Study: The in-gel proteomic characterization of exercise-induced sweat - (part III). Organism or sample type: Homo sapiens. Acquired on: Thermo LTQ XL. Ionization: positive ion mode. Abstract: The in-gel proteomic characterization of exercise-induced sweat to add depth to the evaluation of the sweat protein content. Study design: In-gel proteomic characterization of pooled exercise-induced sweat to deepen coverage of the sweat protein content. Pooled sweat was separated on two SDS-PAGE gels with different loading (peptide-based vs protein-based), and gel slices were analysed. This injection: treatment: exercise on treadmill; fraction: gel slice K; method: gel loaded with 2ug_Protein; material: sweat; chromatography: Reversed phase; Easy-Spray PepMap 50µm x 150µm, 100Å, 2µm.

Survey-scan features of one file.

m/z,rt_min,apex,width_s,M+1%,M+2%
413.168,21.78,5.7e5,26,-,-
734.296,21.78,5.6e5,34,-,-
1413.613,21.78,5.1e5,21,-,-
575.312,21.78,3.6e5,34,-,-
836.373,21.78,3.5e5,26,-,-
504.275,21.78,2.7e5,28,-,-
747.323,21.78,2.6e5,21,-,-
894.046,21.78,1.5e5,23,114,-
826.358,21.78,1.1e5,21,-,-
1465.611,21.78,8.6e4,40,-,-
593.327,21.78,7.8e4,28,-,-
1341.568,21.78,7.1e4,23,-,-
772.336,21.85,3.5e7,21,121,-
1158.000,21.85,1.1e7,21,110,-
755.836,21.85,3.9e6,21,78,-
834.870,21.85,2.8e6,21,83,-
905.907,21.85,2.2e6,21,82,-
1018.955,21.85,1.9e6,21,119,-
816.349,21.85,1.7e6,21,135,-
1510.665,21.85,1.5e6,21,82,31
647.265,21.85,1.3e6,26,27,-
1170.481,21.85,1.2e6,21,-,-
505.191,21.85,1.2e6,26,-,-
791.855,21.85,1.1e6,21,-,-
369.176,21.85,9.2e5,26,-,-
805.333,21.85,7.7e5,26,45,-
527.244,21.85,5.7e5,26,-,-
771.664,21.85,4.8e5,21,-,-
787.322,21.85,4.6e5,26,-,-
1224.020,21.85,4.4e5,36,125,-
509.233,21.85,3.4e5,26,-,-
376.149,21.85,3.3e5,42,-,-
1076.468,21.85,3.2e5,36,-,-
1180.484,21.85,2.9e5,26,-,-
784.983,21.85,2.1e5,26,170,-
723.653,21.85,2.0e5,14,-,-
766.333,21.85,1.9e5,36,-,-
1370.028,21.85,1.4e5,25,-,-
707.811,21.85,1.4e5,32,-,-
1668.736,21.85,1.2e5,36,-,-
1188.460,21.85,1.2e5,26,-,-
1380.013,21.85,1.1e5,19,98,-
940.418,21.85,1.0e5,26,-,-
678.966,21.85,9.0e4,40,-,-
412.181,21.85,9.0e4,21,-,-
741.998,21.93,9.7e4,32,104,-
459.034,21.93,6.6e4,235,-,-
484.065,22.01,3.0e5,130,-,-
777.007,22.10,2.3e6,24,120,-
684.310,22.10,5.3e5,19,108,-
1166.010,22.10,5.0e5,24,22,-
762.845,22.10,2.7e5,19,75,-
842.381,22.10,1.6e5,19,59,-
913.416,22.10,1.4e5,19,-,-
821.020,22.10,1.1e5,19,-,-
798.864,22.10,9.8e4,27,-,-
678.779,22.20,5.1e6,21,-,-
862.378,22.20,9.7e4,36,-,-
462.083,22.32,2.9e5,118,-,-
1217.502,22.32,1.6e5,35,-,-
972.426,22.32,1.0e5,66,-,-
708.136,22.32,9.7e4,71,31,-
686.154,22.32,8.6e4,92,31,-
866.097,22.46,6.6e4,138,-,-
685.786,22.59,5.0e5,23,65,-
781.666,22.59,1.9e5,31,99,-
757.840,22.59,1.2e5,52,-,-
1370.571,22.59,1.0e5,23,-,-
424.057,22.59,9.3e4,144,-,-
631.284,22.59,8.6e4,59,-,-
494.980,22.59,8.5e4,144,-,-
445.015,22.71,7.7e5,188,12,16
1278.185,22.71,2.0e5,92,52,62
909.027,22.71,7.3e4,116,-,-
435.073,22.71,7.0e4,104,-,-
1305.123,22.71,6.8e4,98,-,-
443.039,22.84,3.8e6,188,13,19
841.108,22.84,8.8e5,98,30,33
863.089,22.84,7.9e5,120,31,24
885.072,22.84,3.0e5,117,39,42
865.060,22.84,2.9e5,116,37,43
459.003,22.84,2.1e5,207,15,21
572.996,22.84,1.8e5,143,19,-
473.968,22.84,1.4e5,180,-,-
993.047,22.84,1.3e5,110,38,42
788.610,22.84,1.1e5,22,-,-
894.019,22.84,8.8e4,123,-,-
1283.138,22.84,7.4e4,86,56,67
777.007,22.96,1.8e6,29,118,-
684.310,22.96,4.8e5,29,94,-
858.134,22.96,4.7e5,92,31,33
1165.007,22.96,4.2e5,29,115,-
465.021,22.96,3.9e5,186,-,-
910.405,22.96,3.4e5,32,44,-
915.031,22.96,1.2e5,125,-,-
917.028,22.96,9.5e4,123,-,-
403.047,22.96,9.2e4,159,-,-
821.355,22.96,7.7e4,47,133,-
421.057,23.09,4.5e6,151,13,18
1025.469,23.09,4.2e5,25,59,15
474.976,23.09,2.5e5,164,-,-
1331.582,23.09,1.4e5,25,74,-
513.312,23.19,1.3e6,32,21,-
628.339,23.19,6.1e5,25,-,-
578.781,23.19,4.3e5,32,45,-
814.402,23.19,3.3e5,40,46,-
781.680,23.19,2.3e5,17,83,-
1156.556,23.19,2.0e5,32,68,-
842.434,23.19,1.6e5,32,38,-
416.260,23.19,1.5e5,39,-,-
1113.521,23.19,1.4e5,25,-,-
438.084,23.19,9.6e4,117,-,-
895.025,23.19,7.9e4,117,-,-
404.031,23.19,7.8e4,151,-,-
885.438,23.19,7.4e4,39,-,-
702.132,23.19,6.6e4,73,-,-
913.470,23.28,9.3e4,32,44,-
1487.116,23.28,8.2e4,24,-,-
897.022,23.28,8.1e4,40,-,-
1035.424,23.28,7.4e4,54,-,-
991.077,23.38,4.8e5,26,154,-
978.074,23.38,1.7e5,40,-,-
1259.538,23.38,7.3e4,32,82,-
977.406,23.38,6.6e4,21,-,-
467.016,23.49,7.2e4,135,-,-
823.001,23.74,1.2e6,18,126,-
816.366,23.74,5.6e5,18,61,-
1009.713,23.74,5.1e5,18,92,-
983.395,23.74,4.6e5,18,118,-
1514.066,23.74,4.3e5,18,128,-
816.114,23.74,3.9e5,18,110,-
1233.997,23.74,2.7e5,18,117,-
730.304,23.74,2.1e5,18,127,-
831.834,23.74,1.5e5,18,65,-
871.034,23.74,1.1e5,18,-,-
847.128,23.74,1.1e5,27,-,-
1094.952,23.74,9.8e4,18,-,-
846.878,23.74,9.0e4,27,-,-
910.869,23.74,7.7e4,18,-,-
650.755,23.74,7.0e4,33,-,-
353.217,23.74,7.0e4,26,-,-
842.506,23.83,7.1e6,26,45,12
672.401,23.83,2.9e6,33,31,7
472.286,23.83,2.4e6,33,20,3
571.354,23.83,1.6e6,33,28,-
421.757,23.83,1.2e6,26,39,-
744.441,23.83,1.0e6,79,-,-
385.254,23.83,3.2e5,33,13,-
412.751,23.83,2.6e5,26,37,-
725.428,23.83,2.2e5,41,31,-
440.730,23.83,1.9e5,33,39,-
359.191,23.83,1.6e5,74,-,-
1262.557,23.83,1.2e5,33,-,-
368.228,23.83,1.1e5,41,-,-
363.218,23.83,9.2e4,26,-,-
628.375,23.83,7.9e4,41,40,-
699.412,23.83,7.2e4,26,-,-
682.386,23.83,6.7e4,26,-,-
778.661,23.93,1.1e6,21,122,-
1167.990,23.93,3.7e5,21,-,-
862.130,23.93,6.6e4,41,-,-
781.679,24.06,1.3e6,29,114,-
689.317,24.06,2.8e5,29,-,-
769.851,24.06,1.2e5,22,-,-
802.428,24.06,1.2e5,35,-,-
1332.568,24.06,1.2e5,35,-,-
826.027,24.06,1.1e5,22,-,-
884.403,24.06,7.5e4,35,127,-
689.985,24.06,6.8e4,29,-,-
428.764,24.18,3.1e5,35,42,-
1172.016,24.18,2.3e5,29,129,-
1035.948,24.31,1.0e6,27,14,-
1035.697,24.31,8.5e5,27,83,-
1036.450,24.31,4.2e5,20,-,-
1035.447,24.31,3.5e5,20,-,-
786.351,24.31,1.6e5,20,110,-
908.402,24.31,1.0e5,26,-,-
985.179,24.41,6.9e5,26,-,-
908.151,24.41,8.0e4,26,-,-
733.385,24.51,5.1e6,29,41,-
755.368,24.51,2.7e5,18,-,-
745.444,24.51,2.5e5,79,-,-
688.268,24.51,2.2e5,24,68,-
629.316,24.51,1.9e5,33,-,-
367.196,24.51,1.8e5,27,-,-
879.176,24.51,8.3e4,52,-,-
743.438,24.61,3.0e6,79,-,-
435.772,24.61,8.2e5,27,39,-
948.664,24.61,4.6e5,22,-,-
948.413,24.61,3.8e5,27,71,-
948.162,24.61,2.0e5,18,85,-
771.433,24.61,8.5e4,38,-,-
890.391,24.71,3.4e6,21,7,-
890.140,24.71,2.9e6,26,78,-
889.890,24.71,1.6e6,26,67,-
974.109,24.71,9.9e5,20,141,-
856.377,24.71,5.7e5,21,-,-
856.627,24.71,5.6e5,38,-,-
484.201,24.71,2.6e5,26,-,-
820.618,24.71,2.1e5,32,89,-
1186.519,24.71,1.9e5,15,-,-
820.369,24.71,1.9e5,45,103,-
868.387,24.71,1.7e5,63,163,-
787.104,24.71,1.6e5,15,-,-
805.382,24.71,1.6e5,20,124,-
834.127,24.71,1.5e5,27,126,-
834.379,24.71,1.5e5,38,-,-
1187.188,24.71,1.2e5,20,-,-
537.257,24.71,1.2e5,20,66,-
1158.499,24.71,1.1e5,26,-,-
786.855,24.71,9.0e4,47,-,-
857.131,24.78,5.8e7,20,61,-
856.881,24.78,3.4e7,20,160,-
787.608,24.78,1.2e7,20,55,-
787.357,24.78,7.4e6,20,138,-
874.060,24.78,2.3e6,20,121,-
513.312,24.78,2.1e6,26,24,-
1142.171,24.78,2.0e6,20,191,-
926.751,24.78,1.4e6,20,134,-
950.430,24.78,1.3e6,20,119,-
816.365,24.78,1.2e6,20,50,-
576.227,24.78,1.1e6,20,32,-
1128.524,24.78,1.1e6,20,45,-
999.481,24.78,9.7e5,20,47,14
647.264,24.78,9.7e5,20,40,-
898.074,24.78,9.2e5,20,-,-
814.402,24.78,8.4e5,26,35,-
505.190,24.78,8.2e5,20,-,-
816.114,24.78,7.1e5,20,145,-
1310.589,24.78,7.0e5,20,144,-
805.333,24.78,6.5e5,26,44,-
783.355,24.78,5.9e5,20,-,-
1049.474,24.78,5.6e5,20,166,-
928.087,24.78,5.4e5,14,-,-
885.438,24.78,5.4e5,26,-,-
898.409,24.78,5.4e5,20,-,-
369.175,24.78,5.2e5,26,-,-
734.296,24.78,5.1e5,26,33,-
783.104,24.78,5.0e5,20,30,-
852.877,24.78,4.5e5,20,60,-
1105.507,24.78,4.4e5,14,-,-
875.397,24.78,4.3e5,26,-,-
527.243,24.78,4.3e5,20,-,-
1256.619,24.78,3.9e5,26,58,30
456.207,24.78,3.9e5,20,20,-
413.167,24.78,3.7e5,20,-,-
1262.565,24.78,3.7e5,20,-,-
1150.162,24.78,3.5e5,20,79,-
852.628,24.78,3.3e5,20,112,-
1712.753,24.78,3.3e5,20,216,-
951.766,24.78,3.3e5,14,-,-
1104.506,24.78,3.1e5,26,-,-
509.233,24.78,2.7e5,20,-,-
690.697,24.78,2.7e5,14,-,-
782.855,24.78,2.6e5,20,65,-
628.339,24.78,2.6e5,20,-,-
1018.126,24.78,2.3e5,20,-,-
1263.064,24.78,2.2e5,20,-,-
477.195,24.78,2.2e5,20,-,-
757.380,24.78,2.2e5,14,-,-
376.149,24.78,2.2e5,20,-,-
685.704,24.78,2.1e5,14,-,-
1088.486,24.78,1.8e5,14,-,-
1155.821,24.78,1.8e5,14,-,-
866.867,24.78,1.8e5,14,-,-
1156.157,24.78,1.8e5,14,-,-
907.433,24.78,1.8e5,14,-,-
842.912,24.78,1.7e5,14,-,-
1390.125,24.78,1.7e5,26,-,-
863.622,24.78,1.6e5,20,-,-
852.379,24.78,1.6e5,20,-,-
438.196,24.78,1.6e5,20,-,-
1165.465,24.78,1.6e5,20,-,-
866.616,24.78,1.5e5,14,-,-
656.049,24.78,1.4e5,32,-,-
496.285,24.78,1.4e5,26,-,-
811.857,24.78,1.3e5,32,-,-
1157.822,24.78,1.3e5,14,-,-
842.047,24.78,1.3e5,28,99,-
1425.639,24.78,1.3e5,34,-,-
1390.627,24.78,1.2e5,39,-,-
1613.781,24.78,1.2e5,14,-,-
859.136,24.78,1.2e5,32,-,-
737.340,24.78,1.2e5,20,-,-
359.155,24.78,1.2e5,14,-,-
1010.451,24.78,1.1e5,28,75,-
416.259,24.78,1.0e5,20,-,-
1087.815,24.78,1.0e5,20,-,-
1191.041,24.78,1.0e5,14,-,-
1684.816,24.78,9.9e4,28,145,-
499.248,24.78,9.2e4,20,-,-
624.259,24.78,9.2e4,20,-,-
847.375,24.78,8.9e4,59,-,-
1303.082,24.78,8.7e4,38,-,-
1313.098,24.78,8.6e4,20,-,-
875.638,24.78,8.5e4,39,-,-
807.391,24.78,8.4e4,26,-,-
1456.721,24.78,6.8e4,20,-,-
893.644,24.86,1.6e5,16,74,-
975.964,24.86,1.4e5,20,83,-
1346.606,24.86,1.2e5,20,-,-
820.118,24.86,6.9e4,52,-,-
860.885,24.95,4.3e6,23,8,4
860.634,24.95,4.2e6,23,66,-
860.383,24.95,2.5e6,23,63,4
790.861,24.95,6.7e5,23,45,-
791.613,24.95,3.8e5,34,-,-
1147.179,24.95,3.3e5,23,-,-
871.636,24.95,2.7e5,35,-,-
1147.512,24.95,2.3e5,23,-,-
871.386,24.95,2.1e5,35,71,-
871.133,24.95,1.2e5,31,-,-
955.438,24.95,1.1e5,18,-,-
792.113,24.95,1.1e5,62,-,-
979.450,24.95,8.1e4,40,-,-
931.429,24.95,7.9e4,26,-,-
819.868,24.95,7.3e4,66,-,-
956.104,24.95,7.1e4,26,-,-
834.879,25.05,1.3e5,54,-,-
1137.543,25.05,1.1e5,21,-,-
869.053,25.05,7.3e4,38,-,-
864.384,25.41,4.7e5,51,-,-
863.878,25.41,2.4e5,36,-,-
794.607,25.41,9.3e4,36,-,-
893.645,25.54,2.3e5,36,57,-
860.634,25.66,4.1e6,29,70,-
860.383,25.66,2.4e6,29,169,-
791.112,25.66,7.6e5,29,53,-
790.861,25.66,5.0e5,29,136,-
573.053,25.66,2.7e5,63,16,22
1146.842,25.66,1.5e5,21,186,-
893.393,25.66,1.3e5,51,172,-
865.372,25.66,1.2e5,35,-,-
865.625,25.66,1.1e5,29,-,-
860.131,25.66,1.0e5,43,-,-
1148.178,25.66,1.0e5,36,-,-
1054.479,25.66,8.6e4,55,-,-
820.119,25.66,7.9e4,29,-,-
889.373,25.66,7.4e4,35,-,-
1054.815,25.66,7.2e4,69,-,-
1014.449,25.77,1.7e6,21,102,-
676.635,25.77,5.3e5,21,98,-
595.035,25.77,2.7e5,71,17,-
1016.453,25.77,1.7e5,21,-,-
892.906,25.77,1.0e5,21,-,-
1003.428,25.77,8.4e4,21,-,-
1026.928,25.77,8.3e4,21,-,-
597.014,25.77,7.7e4,79,23,30
931.758,25.77,7.4e4,36,-,-
1021.438,25.89,1.3e6,28,10,-
1021.187,25.89,1.2e6,28,91,-
1020.937,25.89,6.2e5,28,100,-
907.901,25.89,9.6e4,27,117,-
849.376,26.01,1.9e5,41,-,-
928.140,26.01,1.6e5,27,-,-
849.626,26.01,1.3e5,42,-,-
849.877,26.01,9.3e4,27,-,-
895.380,26.12,2.9e6,20,-,-
895.130,26.12,2.7e6,20,76,-
825.858,26.12,3.9e5,20,-,-
804.353,26.12,2.5e5,27,-,-
938.244,26.12,1.9e5,27,-,-
688.385,26.12,1.2e5,27,32,-
804.926,26.12,8.8e4,27,-,-
804.639,26.23,2.0e5,27,-,-
804.496,26.23,1.3e5,27,-,-
938.578,26.23,1.3e5,27,-,-
804.210,26.23,1.2e5,27,-,-
804.782,26.23,1.0e5,27,-,-
938.078,26.23,8.5e4,27,157,-
862.125,26.47,1.8e6,23,7,-
861.875,26.47,1.6e6,30,76,-
862.626,26.47,6.6e5,23,-,-
1015.423,26.47,3.8e5,23,20,-
1015.175,26.47,3.5e5,23,84,-
1035.415,26.47,2.4e5,23,-,-
1035.164,26.47,2.2e5,23,-,-
1379.549,26.47,2.1e5,23,221,-
792.102,26.47,2.1e5,23,111,-
1015.924,26.47,2.1e5,23,-,-
792.854,26.47,2.0e5,23,-,-
897.149,26.47,1.4e5,30,114,-
1014.916,26.47,1.3e5,23,-,-
897.400,26.47,1.2e5,38,91,-
1035.916,26.47,1.1e5,23,-,-
1034.913,26.47,1.0e5,23,-,-
1148.832,26.47,9.8e4,23,-,-
930.654,26.47,9.4e4,23,81,-
1149.163,26.47,7.9e4,23,131,-
864.139,26.60,2.5e6,31,70,-
863.888,26.60,1.5e6,31,163,-
794.616,26.60,4.5e5,31,54,-
794.366,26.60,3.3e5,38,149,-
877.122,26.60,1.5e5,31,64,-
1169.494,26.60,1.1e5,51,-,-
1151.517,26.60,7.9e4,24,227,-
867.892,26.73,3.5e5,31,-,-
867.642,26.73,3.2e5,31,71,-
867.391,26.73,1.7e5,39,70,-
798.120,26.73,7.2e4,23,-,-
